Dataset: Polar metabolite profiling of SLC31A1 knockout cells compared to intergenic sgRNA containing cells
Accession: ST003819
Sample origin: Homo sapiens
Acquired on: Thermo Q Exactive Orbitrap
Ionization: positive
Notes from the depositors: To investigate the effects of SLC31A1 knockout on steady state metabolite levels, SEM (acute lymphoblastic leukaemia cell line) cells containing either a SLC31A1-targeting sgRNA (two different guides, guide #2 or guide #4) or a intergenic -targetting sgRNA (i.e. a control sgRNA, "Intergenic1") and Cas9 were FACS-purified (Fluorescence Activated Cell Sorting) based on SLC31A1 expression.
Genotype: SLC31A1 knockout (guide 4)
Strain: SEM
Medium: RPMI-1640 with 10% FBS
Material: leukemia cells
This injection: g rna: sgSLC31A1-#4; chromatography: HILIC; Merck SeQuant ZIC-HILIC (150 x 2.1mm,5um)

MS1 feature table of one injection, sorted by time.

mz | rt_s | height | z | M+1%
143.040 | 1057 | 6.0e5 | - | -
193.095 | 1058 | 3.0e5 | - | -
72.081 | 1059 | 7.7e5 | - | -
135.076 | 1061 | 7.3e5 | 1 | 5
316.188 | 1070 | 3.9e5 | - | -
194.115 | 1074 | 5.2e5 | - | -
135.102 | 1076 | 2.3e5 | - | -
128.934 | 1077 | 3.0e5 | - | -
286.928 | 1077 | 2.5e5 | - | -
128.914 | 1081 | 1.3e6 | - | -
128.947 | 1081 | 1.2e6 | - | -
316.920 | 1081 | 3.8e5 | - | -
236.922 | 1082 | 1.6e6 | - | -
128.993 | 1082 | 1.5e6 | - | -
711.755 | 1082 | 8.9e5 | - | -
128.945 | 1082 | 7.5e5 | - | -
826.738 | 1082 | 7.4e5 | - | -
128.963 | 1082 | 5.6e5 | - | -
784.733 | 1082 | 5.6e5 | - | -
917.766 | 1082 | 5.4e5 | - | -
674.836 | 1082 | 3.8e5 | - | -
740.782 | 1082 | 3.4e5 | - | -
526.831 | 1082 | 3.0e5 | - | -
946.791 | 1082 | 2.8e5 | - | -
234.902 | 1082 | 2.7e5 | - | -
593.806 | 1082 | 2.6e5 | - | -
888.737 | 1082 | 2.6e5 | 1 | 81
234.824 | 1082 | 2.4e5 | - | -
782.773 | 1083 | 1.5e6 | - | -
698.764 | 1083 | 1.4e6 | - | -
398.884 | 1083 | 9.6e5 | - | -
466.841 | 1083 | 8.4e5 | - | -
780.801 | 1083 | 8.3e5 | - | -
727.819 | 1083 | 8.1e5 | - | -
382.878 | 1083 | 8.0e5 | - | -
769.809 | 1083 | 7.3e5 | - | -
234.930 | 1083 | 7.2e5 | - | -
610.864 | 1083 | 7.0e5 | - | -
791.791 | 1083 | 6.6e5 | - | -
853.791 | 1083 | 6.5e5 | - | -
594.803 | 1083 | 5.6e5 | - | -
488.841 | 1083 | 5.5e5 | - | -
667.791 | 1083 | 5.3e5 | - | -
274.922 | 1083 | 5.2e5 | - | -
655.831 | 1083 | 5.1e5 | 1 | 52
842.799 | 1083 | 4.4e5 | - | -
583.810 | 1083 | 4.1e5 | - | -
813.773 | 1083 | 3.5e5 | - | -
699.794 | 1083 | 3.0e5 | - | -
528.855 | 1083 | 2.9e5 | - | -
910.719 | 1083 | 2.8e5 | - | -
750.302 | 1083 | 2.3e5 | - | -
356.913 | 1083 | 2.3e5 | - | -
800.810 | 1084 | 2.0e6 | 1 | 13
906.774 | 1084 | 1.9e6 | 1 | 15
720.774 | 1084 | 1.6e6 | - | -
884.792 | 1084 | 1.6e6 | - | -
968.774 | 1084 | 1.2e6 | - | -
499.827 | 1084 | 9.4e5 | - | -
665.819 | 1084 | 8.8e5 | - | -
685.827 | 1084 | 7.6e5 | - | -
550.838 | 1084 | 7.6e5 | - | -
811.801 | 1084 | 7.3e5 | - | -
603.819 | 1084 | 6.4e5 | - | -
875.774 | 1084 | 5.6e5 | - | -
729.792 | 1084 | 5.1e5 | - | -
866.757 | 1084 | 4.2e5 | - | -
709.782 | 1084 | 3.5e5 | - | -
862.809 | 1084 | 3.4e5 | - | -
959.755 | 1084 | 3.4e5 | - | -
897.756 | 1084 | 3.0e5 | - | -
426.868 | 1084 | 2.8e5 | - | -
168.953 | 1084 | 2.6e5 | - | -
320.904 | 1084 | 2.6e5 | - | -
102.974 | 1084 | 2.6e5 | - | -
477.846 | 1084 | 2.4e5 | - | -
822.792 | 1085 | 2.0e6 | 1 | 14
764.736 | 1085 | 2.0e6 | 1 | 9
526.883 | 1085 | 1.7e6 | - | -
354.895 | 1085 | 1.6e6 | - | -
804.757 | 1085 | 1.3e6 | - | -
760.791 | 1085 | 1.3e6 | 1 | 16
541.820 | 1085 | 1.1e6 | - | -
634.819 | 1085 | 1.0e6 | - | -
742.755 | 1085 | 8.6e5 | - | -
990.757 | 1085 | 8.6e5 | - | -
833.783 | 1085 | 8.3e5 | - | -
707.810 | 1085 | 7.9e5 | - | -
623.827 | 1085 | 6.9e5 | - | -
864.782 | 1085 | 6.4e5 | - | -
561.828 | 1085 | 6.3e5 | - | -
687.800 | 1085 | 6.2e5 | - | -
601.847 | 1085 | 6.1e5 | - | -
778.827 | 1085 | 5.9e5 | - | -
954.682 | 1085 | 5.8e5 | - | -
895.783 | 1085 | 4.7e5 | - | -
932.701 | 1085 | 4.3e5 | - | -
435.855 | 1085 | 4.2e5 | - | -
870.700 | 1085 | 3.9e5 | - | -
464.856 | 1085 | 3.2e5 | - | -
848.717 | 1085 | 3.0e5 | - | -
751.772 | 1085 | 2.9e5 | - | -
655.330 | 1085 | 2.9e5 | - | -
976.665 | 1085 | 2.8e5 | - | -
939.746 | 1085 | 2.8e5 | - | -
854.293 | 1085 | 2.2e5 | - | -
696.819 | 1086 | 1.2e6 | - | -
213.110 | 1086 | 1.2e6 | - | -
928.757 | 1086 | 1.1e6 | - | -
605.792 | 1086 | 1.1e6 | - | -
694.846 | 1086 | 1.0e6 | - | -
678.767 | 1086 | 1.0e6 | - | -
581.837 | 1086 | 8.9e5 | - | -
612.837 | 1086 | 8.9e5 | - | -
948.765 | 1086 | 7.7e5 | - | -
643.837 | 1086 | 7.5e5 | - | -
731.751 | 1086 | 7.3e5 | - | -
645.810 | 1086 | 5.5e5 | - | -
358.918 | 1086 | 4.9e5 | - | -
758.818 | 1086 | 4.7e5 | - | -
886.763 | 1086 | 4.3e5 | - | -
979.765 | 1086 | 4.1e5 | - | -
817.719 | 1086 | 4.0e5 | - | -
497.855 | 1086 | 3.8e5 | - | -
824.764 | 1086 | 3.5e5 | - | -
413.860 | 1086 | 3.5e5 | - | -
771.782 | 1086 | 3.5e5 | - | -
104.008 | 1086 | 3.4e5 | - | -
466.855 | 1086 | 2.8e5 | - | -
793.764 | 1086 | 2.7e5 | - | -
679.270 | 1086 | 2.2e5 | - | -
420.866 | 1088 | 2.1e6 | - | -
212.033 | 1088 | 1.6e6 | 1 | 8
844.773 | 1088 | 9.8e5 | - | -
625.785 | 1088 | 9.1e5 | - | -
749.800 | 1088 | 8.0e5 | - | -
718.801 | 1088 | 7.0e5 | - | -
128.943 | 1088 | 7.0e5 | - | -
519.838 | 1088 | 6.8e5 | - | -
539.847 | 1088 | 6.5e5 | - | -
128.964 | 1088 | 5.6e5 | - | -
802.782 | 1088 | 5.6e5 | - | -
950.736 | 1088 | 5.1e5 | - | -
166.975 | 1088 | 4.8e5 | - | -
937.775 | 1088 | 4.2e5 | - | -
572.804 | 1088 | 4.1e5 | - | -
531.832 | 1088 | 3.4e5 | - | -
815.746 | 1088 | 3.1e5 | - | -
235.014 | 1088 | 3.0e5 | - | -
234.933 | 1088 | 2.9e5 | - | -
169.980 | 1089 | 9.6e5 | - | -
656.801 | 1089 | 7.0e5 | - | -
487.868 | 1089 | 4.1e5 | - | -
209.973 | 1089 | 4.0e5 | - | -
84.964 | 1089 | 3.3e5 | - | -
855.764 | 1089 | 3.2e5 | - | -
559.855 | 1089 | 2.8e5 | - | -
252.025 | 1089 | 2.7e5 | - | -
274.787 | 1089 | 2.5e5 | - | -
140.068 | 1089 | 2.4e5 | - | -
837.717 | 1089 | 2.3e5 | - | -
234.930 | 1090 | 7.4e5 | - | -
425.867 | 1090 | 5.5e5 | - | -
213.146 | 1090 | 3.2e5 | - | -
274.890 | 1090 | 2.5e5 | - | -
637.794 | 1090 | 2.4e5 | - | -
510.850 | 1090 | 2.3e5 | - | -
234.821 | 1091 | 2.7e5 | - | -
929.759 | 1092 | 2.3e5 | - | -
144.927 | 1093 | 1.6e6 | - | -
128.939 | 1093 | 3.7e5 | - | -
180.964 | 1096 | 4.7e5 | - | -
140.972 | 1098 | 4.5e5 | - | -
334.874 | 1103 | 3.0e5 | - | -
136.062 | 1103 | 2.7e5 | - | -
356.855 | 1104 | 1.2e6 | 1 | 4
396.848 | 1104 | 7.3e5 | - | -
568.784 | 1104 | 3.1e5 | - | -
502.812 | 1104 | 3.1e5 | - | -
462.820 | 1105 | 5.0e5 | - | -
184.920 | 1106 | 1.4e6 | - | -
412.822 | 1108 | 4.1e5 | - | -
478.794 | 1108 | 2.7e5 | - | -
306.858 | 1110 | 1.3e6 | 1 | 2
129.139 | 1110 | 9.8e5 | - | -
372.829 | 1110 | 6.8e5 | - | -
266.865 | 1111 | 1.8e6 | - | -
268.864 | 1111 | 2.5e5 | - | -
160.181 | 1111 | 2.4e5 | - | -
200.894 | 1112 | 8.1e5 | - | -
388.803 | 1112 | 3.6e5 | - | -
428.796 | 1112 | 2.6e5 | - | -
171.113 | 1113 | 2.0e6 | - | -
322.832 | 1113 | 6.7e5 | - | -
282.839 | 1114 | 9.9e5 | - | -
96.928 | 1114 | 4.1e5 | - | -
216.868 | 1114 | 3.4e5 | - | -
171.113 | 1117 | 1.9e6 | - | -
332.162 | 1117 | 3.2e5 | - | -
298.813 | 1118 | 5.2e5 | - | -
243.981 | 1118 | 4.2e5 | - | -
338.806 | 1118 | 3.6e5 | - | -
404.777 | 1118 | 2.6e5 | - | -
277.095 | 1119 | 2.6e5 | - | -
89.107 | 1133 | 3.4e5 | - | -
152.047 | 1136 | 1.2e6 | - | -
228.196 | 1136 | 2.3e5 | - | -
290.884 | 1139 | 5.1e5 | - | -
356.856 | 1140 | 2.7e5 | - | -
171.113 | 1144 | 2.2e6 | - | -
234.918 | 1144 | 5.2e5 | - | -
274.910 | 1144 | 4.1e5 | - | -
172.133 | 1145 | 9.9e5 | - | -
171.113 | 1150 | 2.3e6 | - | -
144.928 | 1160 | 1.3e6 | - | -
83.060 | 1163 | 5.0e5 | - | -
241.155 | 1169 | 2.5e5 | - | -
276.196 | 1172 | 1.1e6 | - | -
296.926 | 1178 | 2.4e5 | - | -
213.098 | 1182 | 1.8e6 | - | -
172.133 | 1182 | 1.0e6 | - | -
180.087 | 1182 | 4.1e5 | - | -
155.107 | 1183 | 2.4e5 | - | -
194.085 | 1184 | 6.0e5 | - | -
162.076 | 1190 | 5.4e5 | - | -
214.091 | 1195 | 1.1e6 | - | -
102.055 | 1195 | 5.2e5 | - | -
143.040 | 1196 | 7.4e5 | 1 | 6
239.139 | 1197 | 1.6e6 | - | -
374.903 | 1197 | 3.9e5 | - | -
190.107 | 1197 | 3.7e5 | 1 | 10
194.118 | 1197 | 3.2e5 | - | -
197.017 | 1199 | 2.4e5 | - | -
